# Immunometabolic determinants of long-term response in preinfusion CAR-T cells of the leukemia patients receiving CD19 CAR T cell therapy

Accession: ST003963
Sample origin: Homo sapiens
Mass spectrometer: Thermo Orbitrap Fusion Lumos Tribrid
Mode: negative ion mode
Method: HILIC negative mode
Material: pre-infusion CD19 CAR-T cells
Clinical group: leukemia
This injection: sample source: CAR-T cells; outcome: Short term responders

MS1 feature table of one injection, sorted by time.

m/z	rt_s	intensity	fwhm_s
112.972	84	3.9e4	10
180.034	84	2.7e4	6
83.050	85	4.5e4	31
201.682	85	5.4e4	14
287.975	85	4.1e4	3
236.105	86	3.0e5	4
221.155	86	2.2e5	4
356.172	86	7.4e4	4
220.147	86	6.4e4	3
71.014	86	3.7e4	27
156.998	86	2.9e4	3
216.854	86	4.2e4	55
241.996	86	3.2e4	13
115.004	87	2.7e5	57
202.054	87	6.6e4	5
172.106	87	3.1e4	10
88.015	88	5.1e4	16
124.984	88	1.9e5	12
143.991	89	8.7e4	80
293.944	90	3.6e4	15
156.998	90	3.1e4	9
201.907	90	7.0e4	23
162.940	90	4.9e4	21
241.899	91	7.3e4	10
372.972	91	4.4e4	30
178.290	91	3.2e4	4
220.887	91	2.7e4	48
159.919	91	2.9e4	22
214.880	92	5.9e4	14
202.045	92	5.4e4	7
202.109	92	3.9e4	5
183.037	92	3.2e4	22
231.943	92	3.0e4	21
124.984	92	2.0e5	11
202.473	92	5.5e4	12
243.899	92	4.8e4	10
202.049	92	4.7e4	4
113.994	93	9.6e4	14
202.103	93	9.2e4	4
202.043	93	5.4e4	4
202.119	93	2.8e4	4
110.976	94	1.8e5	5
85.007	94	4.0e4	29
88.015	95	4.9e4	7
158.946	95	4.8e4	4
85.006	95	3.6e4	33
116.010	96	1.0e5	4
297.134	96	5.6e4	30
179.054	96	4.9e4	28
182.009	96	2.9e4	114
149.994	96	2.8e4	13
202.058	97	1.3e5	3
116.934	98	2.0e5	6
228.160	99	3.0e5	14
112.990	99	1.4e5	20
134.895	99	2.9e5	5
116.010	101	1.0e5	11
173.118	101	5.8e4	38
229.164	101	3.6e4	11
159.066	101	2.1e5	42
112.989	101	1.7e5	6
113.994	101	9.1e4	6
112.983	101	7.3e4	4
133.992	102	2.6e5	6
159.943	102	6.1e4	103
88.015	103	5.3e4	7
285.888	103	4.9e4	54
158.947	103	3.3e4	7
94.005	103	3.2e4	61
213.113	103	3.4e4	64
225.113	103	3.2e4	58
166.014	104	1.1e5	34
116.934	104	2.2e5	10
130.957	104	3.3e4	91
202.049	105	3.6e4	4
158.946	106	3.2e4	3
202.061	107	2.0e5	10
202.044	107	7.2e4	5
131.035	107	5.7e4	25
103.957	107	4.4e4	65
202.039	107	3.9e4	7
314.928	107	2.9e4	64
136.040	108	4.2e4	9
173.004	108	3.7e4	83
237.109	108	2.8e4	3
114.066	108	2.6e4	11
100.004	109	2.0e5	269
162.956	109	8.1e4	57
232.979	109	7.3e4	6
235.954	109	4.3e4	6
163.040	109	2.8e4	9
135.988	109	2.7e4	17
121.029	110	2.3e5	5
160.943	110	4.8e4	71
80.965	110	6.8e4	25
85.007	110	3.4e4	4
180.034	110	2.6e4	13
263.950	111	1.8e5	79
214.145	111	1.1e5	25
257.947	111	5.2e4	103
160.936	111	2.1e5	81
116.010	111	9.6e4	5
84.028	111	3.9e4	25
137.946	111	2.7e4	3
116.934	112	2.4e5	7
135.950	112	7.2e4	10
161.936	112	3.1e4	65
138.944	112	6.7e4	55
131.035	112	6.5e4	4
238.913	112	4.5e4	57
202.054	113	1.1e5	10
323.961	113	5.6e4	103
275.036	113	3.5e4	84
112.999	114	3.1e5	6
202.058	114	1.4e5	8
113.994	114	9.7e4	10
112.981	114	5.7e4	4
195.050	114	5.6e4	30
149.945	114	5.0e4	101
135.939	114	4.1e4	10
138.938	114	3.1e4	24
288.018	114	5.0e4	137
202.472	114	4.5e4	9
171.958	114	2.7e4	20
202.475	115	8.4e4	19
186.933	116	6.8e4	47
159.103	116	4.3e4	41
85.007	116	3.8e4	4
156.945	117	2.0e5	115
112.990	117	1.4e5	18
114.949	117	9.4e4	107
136.942	117	6.7e4	51
158.946	117	5.2e4	4
164.951	117	4.1e4	31
112.992	117	3.9e4	4
162.020	117	2.6e4	23
93.009	117	3.2e5	66
235.870	117	3.7e4	64
138.941	118	9.9e4	58
119.976	118	6.9e4	75
123.902	118	2.5e5	30
164.021	118	2.4e5	29
136.948	118	2.1e5	55
111.937	118	1.4e5	42
112.989	118	1.1e5	5
147.947	118	9.1e4	102
141.938	118	9.0e4	47
116.010	118	8.5e4	7
88.015	118	6.0e4	8
202.048	118	5.6e4	4
217.108	118	3.7e4	51
157.062	118	3.1e4	26
184.938	119	1.5e5	56
125.900	119	9.6e4	68
156.999	119	4.1e4	117
202.115	120	3.4e4	20
202.061	120	2.4e5	6
202.044	120	6.4e4	6
193.880	120	3.4e4	28
131.035	121	6.2e4	10
112.990	121	1.3e5	4
123.902	122	2.2e5	63
135.951	122	6.9e4	12
85.006	122	3.9e4	12
241.181	122	2.6e4	89
180.034	122	3.1e4	9
257.175	122	2.6e4	67
158.946	123	4.2e4	8
258.921	123	2.6e4	54
116.010	123	9.3e4	55
146.908	123	4.8e4	22
127.897	123	4.2e4	59
305.987	123	3.7e4	66
154.947	124	2.4e5	22
113.994	124	1.1e5	11
287.979	124	9.7e4	21
132.868	124	9.6e4	6
134.865	124	7.6e4	5
173.957	124	7.1e4	9
310.902	124	6.7e4	49
174.955	124	6.2e4	27
86.000	124	5.8e4	99
210.931	124	4.7e4	4
334.938	124	3.8e4	28
258.958	124	3.7e4	46
293.891	124	2.7e4	6
116.934	125	2.2e5	5
112.999	126	3.0e5	9
130.059	126	4.1e4	35
150.056	126	3.4e4	67
123.009	126	2.7e4	47
116.934	126	2.3e5	5
245.984	126	8.4e4	194
202.052	127	7.2e4	6
261.134	127	3.2e4	28
202.055	127	8.8e4	10
143.046	127	4.6e4	45
237.109	127	2.6e4	10
202.089	129	2.9e5	4
202.061	129	2.0e5	7
113.994	129	8.0e4	3
88.015	129	5.5e4	6
215.042	129	4.0e4	10
202.047	130	5.3e4	10
232.979	130	5.4e4	17
264.940	130	5.4e4	134
158.947	130	3.8e4	7
135.951	131	6.0e4	14
202.038	131	4.6e4	3
85.007	131	3.6e4	3
112.999	131	3.0e5	4
113.994	131	8.0e4	3
288.001	132	9.0e4	7
88.015	132	4.9e4	2
131.035	133	6.0e4	6
116.972	133	3.2e4	64
113.994	134	8.8e4	6
202.471	134	3.5e4	6
139.064	134	2.9e4	105
131.035	135	6.4e4	12
101.024	136	1.9e5	5
112.989	136	1.4e5	13
135.950	136	7.1e4	15
178.292	136	3.9e4	14
85.006	136	3.5e4	4
116.934	137	2.2e5	2
202.061	137	2.8e5	5
265.947	137	5.9e4	73
243.160	137	5.6e4	119
88.015	137	4.8e4	9
197.994	137	3.0e4	71
234.976	137	2.9e4	70
285.207	137	2.7e4	58
158.946	138	5.2e4	6
112.999	138	3.1e5	20
94.981	138	2.5e5	17
201.352	138	4.7e4	6
202.096	139	2.4e5	10
202.475	139	1.2e5	14
119.947	139	6.4e4	63
144.030	139	2.6e4	22
208.934	140	1.2e5	2
232.979	140	1.0e5	3
235.954	140	8.6e4	3
217.012	140	5.5e4	168
254.961	140	2.9e4	43
113.994	141	1.0e5	7
287.975	141	7.2e4	163
202.115	141	6.3e4	5
295.085	141	3.3e4	176
205.206	141	2.7e4	8
288.013	141	9.9e4	190
72.000	141	2.8e4	165
112.990	142	1.2e5	9
201.686	142	1.1e5	4
290.997	142	3.9e4	112
158.947	142	3.1e4	7
164.035	142	2.7e4	83
93.009	142	2.7e5	3
85.006	143	3.9e4	6
118.005	144	8.0e4	103
161.010	144	7.8e4	122
134.865	144	3.7e4	13
129.990	144	3.0e4	59
149.994	144	2.7e4	7
289.999	145	2.3e5	250
202.109	145	4.5e4	32
112.023	145	3.3e4	73
180.034	145	3.1e4	51
475.966	145	2.6e4	37
197.082	145	2.8e4	61
121.029	146	3.0e5	9
88.015	146	4.1e4	9
202.058	146	1.8e5	3
202.090	147	3.0e5	7
251.148	147	3.5e4	66
112.991	147	7.2e4	10
168.067	147	5.7e4	49
202.045	148	8.0e4	8
131.035	148	5.5e4	3
202.039	149	2.8e4	4
113.994	149	8.3e4	10
112.989	150	1.2e5	7
135.950	150	5.1e4	10
163.133	152	4.4e4	36
201.986	152	2.8e4	12
177.075	152	3.4e4	23
112.991	153	7.8e4	3
88.015	153	3.8e4	4
80.919	153	3.3e4	6
78.920	153	3.1e4	6
85.006	154	3.6e4	6
182.989	154	3.1e5	180
133.085	155	6.3e4	26
162.042	155	5.0e4	80
80.919	155	2.9e4	3
178.290	155	3.0e4	4
178.815	156	9.6e4	3
176.817	156	5.9e4	7
213.015	156	3.0e4	42
136.122	157	5.6e4	25
94.981	158	2.4e5	13
201.684	158	8.5e4	11
202.046	158	5.8e4	15
112.982	158	4.7e4	9
204.086	158	3.5e4	35
112.999	159	2.8e5	5
180.842	159	4.2e4	23
202.809	159	3.4e4	11
353.049	159	1.1e5	36
178.815	159	6.6e4	11
268.963	159	5.5e4	84
180.813	159	4.0e4	10
334.938	159	3.3e4	14
202.089	160	2.8e5	9
178.844	160	4.1e4	16
202.061	161	2.4e5	5
215.051	161	4.2e4	136
113.994	161	8.3e4	7
202.476	161	7.3e4	5
80.919	161	4.7e4	4
112.990	162	1.2e5	6
135.950	162	4.6e4	5
158.946	162	4.0e4	6
88.015	164	2.7e4	10
202.099	165	1.4e5	3
178.292	165	4.6e4	3
169.026	165	2.6e4	13
112.999	166	3.1e5	13
78.921	166	4.0e4	8
116.934	166	2.2e5	5
202.054	167	1.0e5	7
113.994	167	8.7e4	5
102.010	167	8.4e4	183
93.009	168	3.1e5	32
167.852	168	7.4e4	34
100.926	168	2.8e4	28
398.124	168	2.6e4	11
116.934	168	2.1e5	4
158.946	168	3.9e4	8
202.129	168	2.8e4	9
202.112	169	2.8e4	10
229.144	170	4.2e4	189
87.009	171	3.1e5	11
112.989	171	1.2e5	6
85.007	171	4.4e4	12
183.005	171	4.2e4	150
135.950	171	4.5e4	7
80.919	171	4.1e4	3
85.006	171	3.4e4	14
112.990	172	1.3e5	12
113.994	173	8.0e4	10
149.987	173	3.6e4	77
116.934	174	1.8e5	4
202.051	174	5.4e4	6
202.027	174	2.7e4	3
122.976	175	2.9e5	18
202.057	175	1.2e5	4
140.986	175	3.3e4	25
202.472	175	5.3e4	9
112.980	176	4.3e4	4
121.030	176	2.9e5	3
203.973	176	4.1e4	157
125.900	177	5.9e4	27
112.993	177	3.0e4	6
113.994	178	6.6e4	3
202.038	178	3.5e4	10
116.934	178	2.1e5	5
202.115	179	3.3e4	13
237.109	179	3.2e4	12
112.999	181	3.0e5	6
186.077	181	3.7e4	166
87.009	181	3.0e5	18
165.019	181	1.6e5	117
112.989	181	1.4e5	4
178.815	181	1.1e5	3
169.850	181	1.0e5	38
135.950	181	5.4e4	5
235.954	181	4.9e4	25
200.003	181	3.6e4	50
85.007	181	3.1e4	11
171.847	181	2.6e4	31
116.934	182	2.3e5	5
160.937	183	4.2e4	6
113.994	184	7.9e4	5
88.015	184	2.8e4	10
138.039	184	6.5e4	44
121.030	185	3.1e5	11
201.684	185	8.9e4	6
202.810	185	4.0e4	17
202.477	185	3.8e4	4
93.046	187	2.3e5	43
202.038	187	3.7e4	6
85.006	188	3.6e4	9
78.920	188	2.9e4	6
144.030	188	2.6e4	65
112.989	189	1.5e5	10
288.009	189	9.7e4	25
202.057	189	8.2e4	2
202.112	189	6.0e4	3
